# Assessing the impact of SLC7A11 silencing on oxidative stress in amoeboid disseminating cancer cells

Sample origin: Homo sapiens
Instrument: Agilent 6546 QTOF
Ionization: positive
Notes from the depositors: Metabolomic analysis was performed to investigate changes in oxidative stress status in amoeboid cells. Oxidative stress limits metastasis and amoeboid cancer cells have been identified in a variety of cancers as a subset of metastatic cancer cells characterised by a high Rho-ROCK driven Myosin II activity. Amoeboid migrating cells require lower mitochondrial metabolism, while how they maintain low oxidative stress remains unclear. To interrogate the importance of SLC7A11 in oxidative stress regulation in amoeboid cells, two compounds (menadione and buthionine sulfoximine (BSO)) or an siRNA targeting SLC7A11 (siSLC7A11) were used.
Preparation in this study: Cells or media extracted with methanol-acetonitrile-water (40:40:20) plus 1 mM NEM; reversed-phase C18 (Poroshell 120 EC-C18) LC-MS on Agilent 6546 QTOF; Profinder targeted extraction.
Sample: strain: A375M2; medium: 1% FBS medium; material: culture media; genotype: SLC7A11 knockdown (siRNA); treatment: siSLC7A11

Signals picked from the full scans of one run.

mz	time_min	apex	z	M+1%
1060.101	10.09	7.1e3	-	-
1118.303	10.09	7.0e3	-	-
1049.280	10.09	7.0e3	-	-
890.161	10.09	6.9e3	-	-
589.189	10.09	6.6e3	-	-
211.513	10.09	6.4e3	-	-
941.106	10.09	6.2e3	-	-
573.215	10.11	4.8e4	1	27
557.244	10.11	4.4e4	1	37
155.088	10.11	3.5e4	-	-
493.037	10.11	2.9e4	1	23
317.084	10.11	2.6e4	-	-
138.090	10.11	2.6e4	-	-
220.933	10.11	2.5e4	-	-
868.360	10.11	2.3e4	2	81
141.064	10.11	2.3e4	-	-
176.064	10.11	2.1e4	-	-
857.354	10.11	1.9e4	1	53
325.121	10.11	1.9e4	-	-
887.334	10.11	1.6e4	2	80
211.386	10.11	1.6e4	-	-
1129.458	10.11	1.5e4	1	56
647.018	10.11	1.3e4	-	-
890.341	10.11	1.1e4	2	103
211.420	10.11	1.0e4	-	-
144.092	10.11	9.0e3	-	-
1113.481	10.11	8.8e3	1	65
124.074	10.11	8.5e3	-	-
499.052	10.11	8.3e3	-	-
668.997	10.11	8.0e3	-	-
215.136	10.11	8.0e3	-	-
898.318	10.11	7.5e3	2	82
673.355	10.11	6.8e3	-	-
867.308	10.11	6.6e3	-	-
140.106	10.11	6.4e3	-	-
891.338	10.11	6.3e3	-	-
211.499	10.11	6.3e3	-	-
879.350	10.13	3.4e4	2	80
635.149	10.13	1.2e4	1	27
142.158	10.13	7.6e3	-	-
190.178	10.14	1.1e4	-	-
454.125	10.14	1.0e4	-	-
363.079	10.14	7.0e3	-	-
814.828	10.16	2.6e4	2	85
113.022	10.16	2.0e4	-	-
533.213	10.16	1.5e4	1	39
803.837	10.16	1.3e4	2	89
457.226	10.16	1.1e4	-	-
825.819	10.16	9.8e3	2	101
822.810	10.16	9.6e3	2	110
426.126	10.18	1.6e4	1	27
180.061	10.18	1.5e4	-	-
267.075	10.18	1.3e4	-	-
382.924	10.18	1.2e4	-	-
651.474	10.18	1.0e4	-	-
666.384	10.18	7.5e3	-	-
404.144	10.18	6.9e3	-	-
202.082	10.19	3.2e4	-	-
583.287	10.19	1.7e4	1	24
608.380	10.19	1.6e4	-	-
175.032	10.19	1.5e4	-	-
125.026	10.19	9.9e3	-	-
321.059	10.19	9.5e3	-	-
157.015	10.19	8.4e3	-	-
180.100	10.21	2.2e4	-	-
447.137	10.21	1.2e4	-	-
629.307	10.21	1.0e4	-	-
122.026	10.21	8.7e3	-	-
593.174	10.23	1.5e4	-	-
425.156	10.23	1.4e4	1	22
302.063	10.23	1.4e4	-	-
575.124	10.23	1.2e4	-	-
984.112	10.23	9.6e3	1	43
806.204	10.23	9.5e3	-	-
409.177	10.23	7.7e3	-	-
372.149	10.23	6.2e3	-	-
535.257	10.24	4.7e4	1	42
573.215	10.24	4.4e4	1	27
802.138	10.24	3.3e4	1	37
978.099	10.24	2.7e4	1	39
141.064	10.24	1.9e4	-	-
808.153	10.24	1.7e4	1	43
341.099	10.24	1.5e4	-	-
211.385	10.24	1.5e4	-	-
962.131	10.24	1.5e4	-	-
763.189	10.24	1.4e4	-	-
1000.079	10.24	1.2e4	1	41
211.402	10.24	1.1e4	-	-
100.038	10.24	1.1e4	-	-
717.380	10.24	8.2e3	-	-
102.054	10.24	7.7e3	-	-
830.131	10.24	7.3e3	1	53
336.119	10.24	7.1e3	-	-
521.036	10.24	7.0e3	-	-
184.095	10.24	6.9e3	-	-
1123.437	10.24	6.8e3	1	54
824.117	10.24	6.8e3	-	-
141.137	10.24	6.5e3	-	-
425.051	10.24	6.5e3	-	-
727.196	10.26	4.3e4	1	32
557.244	10.26	3.9e4	1	36
857.354	10.26	3.5e4	1	42
1129.458	10.26	2.2e4	1	58
325.121	10.26	2.2e4	1	26
114.054	10.26	2.0e4	-	-
317.085	10.26	1.8e4	-	-
176.065	10.26	1.7e4	-	-
455.078	10.26	1.6e4	1	38
110.974	10.26	1.6e4	-	-
1113.482	10.26	1.6e4	1	60
647.018	10.26	1.5e4	-	-
765.143	10.26	1.3e4	-	-
457.069	10.26	1.2e4	-	-
813.377	10.26	1.1e4	-	-
249.088	10.26	1.1e4	-	-
515.019	10.26	1.1e4	-	-
156.092	10.26	1.0e4	-	-
845.321	10.26	8.9e3	1	47
100.074	10.26	8.6e3	-	-
793.141	10.26	8.5e3	-	-
509.213	10.26	8.1e3	-	-
1016.045	10.26	7.3e3	1	35
211.457	10.26	7.1e3	-	-
1000.097	10.26	6.9e3	-	-
750.177	10.26	6.6e3	-	-
867.309	10.26	6.4e3	-	-
509.003	10.28	1.5e4	-	-
390.099	10.29	7.7e3	-	-
384.148	10.29	7.6e3	-	-
226.054	10.29	7.6e3	-	-
175.033	10.31	1.9e4	-	-
503.188	10.31	1.3e4	-	-
267.118	10.31	1.0e4	-	-
223.092	10.31	7.8e3	-	-
652.405	10.33	2.0e4	1	46
352.060	10.33	2.0e4	1	20
203.079	10.33	1.6e4	-	-
673.334	10.33	1.6e4	-	-
220.041	10.33	1.6e4	-	-
198.939	10.33	1.3e4	-	-
130.085	10.33	1.3e4	-	-
428.825	10.33	1.3e4	-	-
298.867	10.33	1.3e4	-	-
242.031	10.33	1.2e4	-	-
202.030	10.33	9.8e3	-	-
322.173	10.33	9.0e3	-	-
713.415	10.33	8.8e3	-	-
117.930	10.33	7.9e3	-	-
627.126	10.33	7.3e3	1	46
158.080	10.33	6.9e3	-	-
126.935	10.33	6.5e3	-	-
311.092	10.33	6.2e3	-	-
300.131	10.34	4.0e4	-	-
328.126	10.34	3.5e4	1	18
476.115	10.34	2.8e4	1	25
217.062	10.34	2.4e4	1	13
390.878	10.34	2.1e4	-	-
340.175	10.34	1.9e4	2	38
627.313	10.34	1.8e4	1	38
401.572	10.34	1.7e4	-	-
527.121	10.34	1.6e4	1	34
534.116	10.34	1.4e4	1	38
180.035	10.34	1.3e4	-	-
214.926	10.34	1.3e4	-	-
643.103	10.34	1.3e4	1	32
116.069	10.34	1.0e4	-	-
158.058	10.34	1.0e4	-	-
196.915	10.34	8.1e3	-	-
148.074	10.34	8.0e3	-	-
262.112	10.34	7.7e3	-	-
132.043	10.34	7.3e3	-	-
761.406	10.34	6.7e3	-	-
133.052	10.34	6.7e3	-	-
142.030	10.34	6.3e3	-	-
103.053	10.34	6.3e3	-	-
508.525	10.34	6.3e3	2	45
158.959	10.36	3.5e4	-	-
236.898	10.36	2.8e4	-	-
647.404	10.36	1.6e4	1	49
453.339	10.36	1.4e4	1	25
382.599	10.36	1.0e4	-	-
491.295	10.36	9.9e3	-	-
231.041	10.36	9.9e3	-	-
258.879	10.36	6.6e3	-	-
289.098	10.36	6.4e3	-	-
367.063	10.36	6.3e3	-	-
102.924	10.38	1.9e4	-	-
746.180	10.38	1.1e4	1	37
703.466	10.38	9.5e3	1	40
1032.974	10.38	8.2e3	2	130
741.381	10.38	7.3e3	-	-
116.940	10.39	1.8e4	-	-
386.188	10.39	1.6e4	1	36
587.146	10.39	8.4e3	1	33
218.887	10.39	8.4e3	-	-
109.942	10.39	7.1e3	-	-
412.084	10.41	9.8e3	-	-
566.422	10.41	8.4e3	-	-
246.932	10.41	7.4e3	-	-
277.152	10.41	6.5e3	-	-
295.112	10.43	1.6e4	1	23
665.181	10.43	1.6e4	1	32
846.196	10.43	1.3e4	1	48
323.156	10.43	1.0e4	-	-
881.338	10.43	6.6e3	2	122
824.215	10.44	4.4e4	1	38
490.119	10.44	2.3e4	1	22
176.969	10.44	2.0e4	-	-
696.431	10.44	1.6e4	1	38
345.139	10.44	1.5e4	-	-
717.362	10.44	8.9e3	1	47
878.328	10.44	8.8e3	2	85
870.346	10.44	6.4e3	2	121
260.183	10.46	1.4e4	-	-
671.340	10.46	1.2e4	1	49
641.291	10.48	6.5e3	-	-
470.183	10.49	2.2e4	1	26
252.863	10.51	1.1e4	-	-
386.188	10.51	1.0e4	-	-
412.858	10.51	1.0e4	-	-
233.080	10.51	8.1e3	-	-
473.103	10.53	3.2e4	1	23
169.016	10.53	1.3e4	-	-
619.130	10.53	9.1e3	-	-
540.984	10.53	8.2e3	-	-
384.201	10.54	4.2e4	2	34
366.959	10.54	2.7e4	-	-
157.016	10.54	1.8e4	-	-
388.941	10.54	1.5e4	-	-
467.086	10.54	1.2e4	-	-
180.928	10.54	1.1e4	-	-
479.119	10.54	1.1e4	1	24
625.146	10.54	1.0e4	1	29
210.042	10.54	9.4e3	-	-
740.455	10.54	8.5e3	-	-
202.922	10.54	8.4e3	-	-
534.966	10.54	8.4e3	-	-
196.915	10.54	8.3e3	-	-
383.028	10.54	7.8e3	-	-
141.021	10.54	7.3e3	-	-
123.010	10.54	7.3e3	-	-
305.082	10.54	7.0e3	-	-
327.076	10.54	6.8e3	-	-
771.173	10.54	6.3e3	-	-
382.924	10.56	2.6e4	-	-
125.026	10.56	1.0e4	-	-
294.977	10.56	9.4e3	-	-
267.154	10.56	7.3e3	-	-
434.841	10.56	6.7e3	-	-
777.188	10.56	6.7e3	-	-
715.366	10.58	8.4e3	-	-
272.183	10.59	1.1e4	-	-
686.850	10.59	6.8e3	-	-
827.434	10.59	6.4e3	-	-
1025.528	10.61	3.0e4	1	20
1020.536	10.61	2.8e4	-	-
1025.279	10.61	2.3e4	2	100
815.828	10.61	2.2e4	-	-
820.624	10.61	2.0e4	-	-
816.830	10.61	1.9e4	-	-
1019.533	10.61	1.6e4	-	-
1026.029	10.61	1.6e4	-	-
232.026	10.61	1.6e4	-	-
238.043	10.61	1.6e4	-	-
820.425	10.61	1.5e4	-	-
820.825	10.61	1.4e4	-	-
821.025	10.61	1.4e4	-	-
1036.520	10.61	1.3e4	-	-
1030.774	10.61	1.2e4	2	141
1029.528	10.61	1.2e4	1	59
799.022	10.61	1.1e4	-	-
1025.028	10.61	1.1e4	-	-
798.823	10.61	1.1e4	-	-
824.022	10.61	1.1e4	1	65
823.617	10.61	1.1e4	1	55
686.682	10.61	1.1e4	-	-
824.217	10.61	9.2e3	-	-
1034.764	10.61	8.0e3	2	77
776.007	10.61	7.7e3	-	-
799.225	10.61	7.6e3	-	-
1029.280	10.61	7.4e3	2	117
1035.016	10.61	7.3e3	1	81
821.222	10.61	6.2e3	-	-
188.036	10.61	6.2e3	-	-
1019.783	10.63	4.0e4	2	99
816.629	10.63	3.4e4	-	-
353.112	10.63	2.2e4	-	-
270.074	10.63	1.7e4	-	-
322.113	10.63	1.3e4	-	-
823.820	10.63	1.2e4	1	50
1029.514	10.63	1.1e4	1	63
196.056	10.63	1.1e4	-	-
998.276	10.63	8.9e3	-	-
1029.268	10.63	8.4e3	2	103
407.988	10.63	8.2e3	-	-
347.061	10.63	7.6e3	-	-
1036.268	10.63	7.3e3	2	74
998.022	10.63	7.2e3	2	81
362.167	10.63	6.7e3	-	-
776.409	10.63	6.7e3	-	-
998.289	10.63	6.3e3	-	-
1030.018	10.63	6.3e3	2	114
239.074	10.64	4.7e4	-	-
406.214	10.64	3.0e4	2	43
701.487	10.64	2.3e4	1	34
294.102	10.64	1.7e4	-	-
384.149	10.64	1.6e4	-	-
248.097	10.64	1.1e4	-	-
438.202	10.64	1.0e4	-	-
798.616	10.64	9.9e3	-	-
273.147	10.64	9.3e3	-	-
297.085	10.64	8.6e3	-	-
167.054	10.64	8.2e3	-	-
132.101	10.64	7.3e3	-	-
629.992	10.64	6.7e3	-	-
319.096	10.64	6.6e3	-	-
799.419	10.64	6.6e3	-	-
158.025	10.66	4.7e4	-	-
586.028	10.66	3.9e4	1	20
202.051	10.66	3.6e4	1	12
336.150	10.66	2.6e4	-	-
197.988	10.66	2.5e4	-	-
789.438	10.66	2.5e4	1	43
260.183	10.66	2.1e4	-	-
787.193	10.66	1.5e4	-	-
213.085	10.66	1.5e4	-	-
315.157	10.66	1.5e4	-	-
608.008	10.66	1.3e4	-	-
293.144	10.66	1.2e4	-	-
199.051	10.66	1.2e4	-	-
841.439	10.66	1.1e4	-	-
510.288	10.66	1.1e4	-	-
351.117	10.66	1.0e4	-	-
295.111	10.66	1.0e4	-	-
350.098	10.66	9.8e3	-	-
623.974	10.66	8.6e3	-	-
849.263	10.66	8.5e3	-	-
247.072	10.66	7.8e3	-	-
841.036	10.66	7.7e3	-	-
765.199	10.66	7.6e3	-	-
353.154	10.66	7.5e3	-	-
250.113	10.66	6.7e3	-	-
184.041	10.68	4.2e4	-	-
201.067	10.68	3.3e4	1	12
366.076	10.68	2.8e4	1	19
386.134	10.68	2.7e4	1	21
408.116	10.68	2.0e4	-	-
128.069	10.68	1.7e4	-	-
781.177	10.68	1.6e4	1	41
181.095	10.68	1.4e4	-	-
390.156	10.68	1.3e4	-	-
841.237	10.68	1.2e4	-	-
411.070	10.68	1.1e4	-	-
344.124	10.68	1.0e4	-	-
125.999	10.68	9.0e3	-	-
841.641	10.68	8.7e3	-	-
592.041	10.68	8.3e3	-	-
957.138	10.68	8.3e3	-	-
299.066	10.68	8.0e3	-	-
1051.783	10.68	7.7e3	2	132
1056.790	10.68	7.6e3	1	59
1057.035	10.68	7.0e3	-	-
842.232	10.69	1.4e4	-	-
314.168	10.69	1.3e4	1	33
1051.045	10.69	1.3e4	2	127
842.433	10.69	1.2e4	-	-
842.837	10.69	1.2e4	-	-
370.095	10.69	1.1e4	-	-
842.635	10.69	1.1e4	-	-
1050.794	10.69	8.9e3	2	165
842.036	10.69	8.3e3	1	73
110.974	10.71	1.6e4	-	-
325.121	10.71	1.6e4	-	-
842.441	10.71	1.4e4	-	-
481.170	10.71	1.2e4	-	-
1058.287	10.71	1.1e4	-	-
509.003	10.71	9.6e3	-	-
647.018	10.71	7.9e3	-	-
1020.270	10.71	7.7e3	1	64
666.205	10.73	4.9e4	1	32
573.216	10.73	4.5e4	1	26
829.355	10.73	4.5e4	1	37
141.101	10.73	4.2e4	1	10
694.204	10.73	4.2e4	1	37
183.147	10.73	4.2e4	1	11
807.374	10.73	4.1e4	1	41
950.341	10.73	3.4e4	1	47
1107.476	10.73	3.3e4	1	53
972.326	10.73	3.2e4	1	49
1113.482	10.73	3.0e4	1	70
966.309	10.73	2.9e4	1	48
535.257	10.73	2.9e4	1	43
1135.475	10.73	2.4e4	1	56
317.084	10.73	2.4e4	-	-
158.116	10.73	2.4e4	-	-
727.195	10.73	2.3e4	1	36
1407.580	10.73	2.2e4	1	67
1052.793	10.73	2.2e4	2	67
1244.430	10.73	2.1e4	1	63
114.054	10.73	1.8e4	-	-
